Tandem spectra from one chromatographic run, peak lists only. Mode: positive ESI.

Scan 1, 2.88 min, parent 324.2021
```text
84.046  34
84.082  17
86.098  30
102.056  12
110.072  32
116.072  20
139.052  16
155.119  29
156.116  12
158.094  24
166.062  13
166.087  14
175.119  100
181.063  24
183.113  32
200.140  20
271.178  15
288.203  48
```

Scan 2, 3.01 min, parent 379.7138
```text
84.046  14
86.098  23
87.057  14
102.056  18
116.072  16
136.042  12
139.051  11
157.061  22
158.094  24
175.120  100
181.061  17
199.074  15
200.141  34
216.099  16
226.085  16
244.095  19
271.179  22
288.205  68
```

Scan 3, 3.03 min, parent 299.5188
```text
70.067  35
84.046  26
84.083  66
86.098  28
125.072  31
129.104  29
130.066  84
130.088  34
132.083  34
147.114  38
159.093  100
170.062  36
181.099  37
209.131  56
226.157  32
244.167  29
256.146  21
265.169  21
```

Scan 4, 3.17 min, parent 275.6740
```text
70.068  13
72.083  8
86.098  7
91.056  14
112.088  23
115.088  8
119.050  18
136.078  100
137.080  10
143.084  7
175.120  5
180.104  10
185.105  25
197.132  11
233.133  6
239.153  63
240.155  8
256.180  7
```

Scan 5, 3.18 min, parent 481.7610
```text
70.068  18
86.100  10
110.073  55
127.089  12
130.051  18
147.078  71
155.084  20
195.151  15
223.152  10
227.105  16
228.174  10
244.132  100
245.135  21
252.113  34
337.687  11
339.144  17
377.230  23
405.230  16
```

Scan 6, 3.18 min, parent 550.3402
```text
115.088  4
136.077  10
185.107  4
197.128  2
239.152  30
240.157  4
256.179  8
274.191  7
275.150  5
275.194  2
295.170  10
296.172  3
321.158  4
434.242  7
437.256  19
438.256  5
451.269  2
550.339  100
```

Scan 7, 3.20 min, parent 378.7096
```text
70.068  18
84.083  30
110.073  100
120.083  16
129.104  71
166.063  36
176.121  14
178.136  10
184.110  9
209.095  15
223.158  16
224.178  16
226.121  12
234.126  20
235.123  14
244.132  9
251.153  25
263.142  57
```

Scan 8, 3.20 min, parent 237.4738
```text
70.068  11
84.083  27
86.097  13
95.062  8
103.055  27
110.073  100
111.074  7
111.094  9
120.084  59
121.087  7
129.104  30
130.068  6
139.089  16
176.121  13
178.140  6
184.111  7
186.132  6
209.095  8
```

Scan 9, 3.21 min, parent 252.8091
```text
70.068  14
83.062  6
84.083  28
86.098  7
93.047  6
103.056  31
110.073  100
111.075  6
120.082  91
121.086  8
129.104  43
139.088  14
176.121  17
178.136  6
184.110  7
209.094  10
223.157  7
224.178  7
```

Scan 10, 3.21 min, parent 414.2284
```text
70.067  21
84.083  27
110.073  100
120.083  72
129.104  77
166.063  32
209.094  23
217.136  62
223.158  19
224.180  17
226.121  19
234.127  17
237.126  29
244.130  17
245.132  19
251.151  33
334.179  27
339.206  17
```

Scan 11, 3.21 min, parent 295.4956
```text
70.068  15
84.047  12
84.083  28
86.097  5
88.041  5
103.056  11
110.073  100
111.075  8
120.083  51
129.104  60
139.052  6
166.062  6
176.120  32
181.063  11
209.095  7
226.121  17
235.121  7
263.141  7
```

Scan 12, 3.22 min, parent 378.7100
```text
70.068  18
84.083  30
110.073  100
120.082  16
129.104  71
139.088  10
166.063  34
176.121  13
178.136  10
209.095  14
223.159  16
224.178  15
226.121  12
234.127  19
235.122  13
244.132  10
251.153  21
263.142  54
```

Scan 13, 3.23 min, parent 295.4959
```text
70.068  16
84.046  11
84.083  25
103.055  10
110.073  100
111.075  8
120.083  55
129.104  69
139.050  6
139.089  6
166.064  8
176.121  32
181.063  12
209.095  6
223.157  5
226.122  17
235.123  6
263.145  7
```

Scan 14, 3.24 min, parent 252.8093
```text
70.067  10
84.083  22
86.097  6
93.047  6
103.056  27
110.073  100
111.075  6
111.094  5
120.082  74
121.085  7
129.104  36
139.088  12
167.084  5
176.122  11
178.136  5
184.111  5
209.095  10
235.122  5
```

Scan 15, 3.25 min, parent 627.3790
```text
169.136  32
183.152  27
197.132  78
199.110  19
211.146  46
217.122  96
294.185  24
310.216  32
312.194  77
313.200  14
318.170  58
383.269  17
393.255  20
411.265  92
412.267  31
528.305  22
624.045  17
627.377  100
```

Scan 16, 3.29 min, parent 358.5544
```text
70.067  26
84.083  23
86.099  21
119.051  12
129.104  100
136.078  60
165.058  14
180.116  40
181.100  51
193.135  11
208.111  48
209.098  20
226.158  12
230.153  12
318.716  16
319.213  13
323.708  12
324.208  12
```

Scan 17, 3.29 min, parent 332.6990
```text
70.067  25
84.046  14
84.083  39
86.099  12
110.074  39
129.104  100
130.066  28
149.062  19
159.093  33
170.062  17
181.096  12
190.127  12
226.157  17
231.125  35
248.159  12
254.159  11
256.145  18
272.181  11
```

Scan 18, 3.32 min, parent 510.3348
```text
70.068  6
110.073  18
116.073  10
129.104  7
133.064  5
147.080  18
155.094  5
171.152  24
197.130  8
199.147  26
213.126  100
214.129  16
217.122  7
231.125  14
244.131  28
251.158  8
266.124  5
314.174  10
```

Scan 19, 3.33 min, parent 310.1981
```text
70.067  30
84.047  17
84.083  36
86.099  11
110.074  100
112.089  12
129.105  69
136.078  22
152.146  14
162.106  12
176.121  24
183.152  33
221.143  11
231.127  67
232.131  13
237.135  11
254.165  13
271.191  14
```

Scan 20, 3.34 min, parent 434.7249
```text
70.068  22
110.074  100
111.078  11
120.083  92
127.089  25
155.084  41
183.152  17
231.124  12
235.084  10
252.115  10
252.140  11
279.150  10
337.227  20
357.157  42
358.158  12
361.193  22
361.692  10
377.235  11
```

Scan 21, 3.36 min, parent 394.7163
```text
84.047  35
86.099  38
102.057  34
112.089  27
132.104  45
157.111  19
197.131  28
199.111  21
227.106  21
241.133  100
243.138  25
258.160  53
269.128  37
286.155  85
287.157  13
354.219  15
371.245  77
372.247  15
```

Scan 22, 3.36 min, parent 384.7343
```text
70.068  27
84.083  18
110.073  100
120.083  20
129.105  34
130.052  16
176.121  16
183.151  19
231.127  93
232.130  16
238.169  23
246.165  24
251.160  26
254.164  20
271.192  21
335.224  16
365.234  16
382.262  18
```

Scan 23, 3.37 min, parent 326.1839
```text
70.068  48
84.083  39
86.099  10
110.072  8
119.050  7
120.083  52
129.104  100
136.078  54
137.080  9
175.121  17
217.136  19
226.157  24
233.130  12
235.148  8
245.131  7
256.166  10
274.192  11
310.179  11
```

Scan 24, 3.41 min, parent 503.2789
```text
84.047  4
86.099  24
102.057  14
132.104  28
195.079  4
197.132  30
198.135  4
213.091  6
215.142  60
216.146  8
225.127  4
231.101  14
241.086  9
243.138  100
244.141  15
259.097  11
261.148  8
372.183  12
```

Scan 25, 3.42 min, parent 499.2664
```text
84.047  4
86.099  21
102.057  13
132.104  23
195.080  5
197.132  27
213.092  6
215.142  60
217.121  7
231.101  15
241.086  8
243.138  100
259.096  11
261.148  7
314.175  4
346.156  4
372.181  9
474.216  8
```

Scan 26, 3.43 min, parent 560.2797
```text
70.068  4
120.083  14
141.105  24
169.101  38
170.103  4
217.138  7
245.117  100
246.120  15
298.160  3
316.170  10
392.187  10
489.241  3
560.279  15
```

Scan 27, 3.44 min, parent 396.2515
```text
70.068  31
84.083  21
86.099  70
101.073  10
129.105  100
130.107  9
131.120  29
136.078  32
165.059  13
180.116  12
181.101  16
208.107  22
209.096  9
225.127  11
226.159  37
230.155  25
279.138  33
327.209  14
```

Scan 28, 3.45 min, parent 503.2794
```text
86.099  25
102.058  13
132.104  26
167.086  3
197.132  29
198.137  4
213.091  6
215.142  65
216.146  8
225.129  3
231.102  16
241.087  8
243.138  100
244.141  13
259.099  12
261.148  5
354.172  3
372.183  8
```

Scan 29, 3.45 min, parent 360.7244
```text
70.068  14
84.084  15
86.099  8
129.105  100
130.107  8
136.078  25
165.056  11
181.135  8
185.169  9
210.163  10
212.143  13
230.153  45
254.154  11
256.170  25
279.138  18
311.213  16
329.223  33
330.228  9
```

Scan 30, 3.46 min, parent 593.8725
```text
86.098  17
129.102  15
131.121  22
208.102  10
225.130  15
226.126  15
226.159  22
230.155  12
242.155  40
279.138  100
280.144  19
327.211  12
329.223  14
455.307  20
473.299  17
536.354  12
554.375  22
593.873  22
```

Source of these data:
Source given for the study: food metagenome
Acquired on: maXis
Study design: A broad survey of food and beverage samples (plant, animal, fungal, complex foods and drinks) profiled by untargeted LC-MS/MS after a standard ethanol extraction. The design is a reference catalogue of many food types rather than a controlled intervention.
Run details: method: C18 reverse phase UHPLC, ESI positive, Bruker maXis impact HD; setting: solid material, frozen; material: Cheese_cow_semi_hard_or_soft; extract: ethanol-water (19:1)
Project: GFOP - Food - Beverage - Data set 1
